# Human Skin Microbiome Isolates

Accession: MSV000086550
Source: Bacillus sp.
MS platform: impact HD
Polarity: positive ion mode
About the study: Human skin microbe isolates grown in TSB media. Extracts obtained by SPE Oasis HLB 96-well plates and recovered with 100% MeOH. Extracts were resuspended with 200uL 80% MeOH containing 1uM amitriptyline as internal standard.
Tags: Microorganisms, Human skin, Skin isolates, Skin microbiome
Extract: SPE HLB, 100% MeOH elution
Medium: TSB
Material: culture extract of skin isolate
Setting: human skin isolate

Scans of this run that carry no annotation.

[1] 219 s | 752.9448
peaks = {751.4380: 51, 638.3515: 34, 459.2565: 28, 362.1902: 37, 361.1871: 239, 360.1841: 999, 264.1296: 49, 263.1261: 291, 211.1276: 23, 195.0949: 21}

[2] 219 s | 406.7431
peaks = {373.1874: 242, 372.1842: 968, 225.1073: 764, 207.0953: 314, 197.1105: 999, 183.1302: 167, 120.0550: 355, 118.0600: 160, 86.0658: 503, 70.0319: 198}

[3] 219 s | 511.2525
peaks = {284.0973: 41, 283.0958: 197, 257.1042: 22, 256.1030: 175, 255.0989: 932, 229.1386: 93, 228.1053: 152, 227.1023: 999, 130.0402: 116, 70.0320: 39}

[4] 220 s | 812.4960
peaks = {812.4947: 776, 695.4146: 330, 582.3281: 692, 469.2413: 499, 441.3026: 794, 372.1846: 999, 225.1077: 647, 211.1273: 613, 197.1105: 604, 183.1300: 380}

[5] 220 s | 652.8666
peaks = {583.3230: 690, 508.2739: 771, 455.2618: 428, 409.2024: 999, 381.2066: 532, 342.1726: 418, 310.1296: 374, 227.0869: 252, 169.1128: 502, 116.0443: 396}

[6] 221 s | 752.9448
peaks = {751.4045: 117, 638.3505: 41, 362.1893: 42, 361.1870: 255, 360.1837: 999, 264.1295: 45, 263.1256: 342, 229.1390: 35, 211.1272: 49, 189.0687: 40}

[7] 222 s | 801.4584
peaks = {607.3080: 169, 550.2855: 380, 438.2009: 252, 437.1982: 999, 409.2028: 546, 342.2300: 699, 338.1258: 488, 211.1269: 309, 183.1298: 298, 169.1131: 610}

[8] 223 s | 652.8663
peaks = {583.3209: 124, 455.2590: 133, 409.2039: 156, 309.1692: 265, 245.1151: 130, 244.1144: 999, 229.1396: 189, 227.0871: 124, 147.0531: 141, 70.0324: 121}

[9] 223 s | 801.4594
peaks = {550.2861: 338, 438.2017: 266, 437.1989: 999, 409.2025: 596, 342.2300: 730, 338.1260: 516, 211.1274: 352, 197.1110: 172, 183.1298: 330, 169.1130: 734}

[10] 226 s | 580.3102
peaks = {500.2847: 344, 424.2071: 329, 338.1252: 230, 231.1550: 473, 197.1104: 253, 195.0583: 286, 169.1125: 999, 118.0602: 419, 86.0661: 749, 70.0320: 295}

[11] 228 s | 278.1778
peaks = {278.1779: 355, 233.1172: 725, 218.0926: 612, 205.0836: 503, 191.0669: 999, 179.0654: 331, 155.0637: 385, 117.0436: 630, 105.0420: 512, 91.0243: 407}

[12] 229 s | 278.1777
peaks = {278.1778: 357, 233.1169: 816, 218.0926: 674, 205.0831: 580, 191.0668: 999, 179.0652: 394, 155.0635: 435, 117.0435: 699, 105.0419: 570, 91.0245: 478}
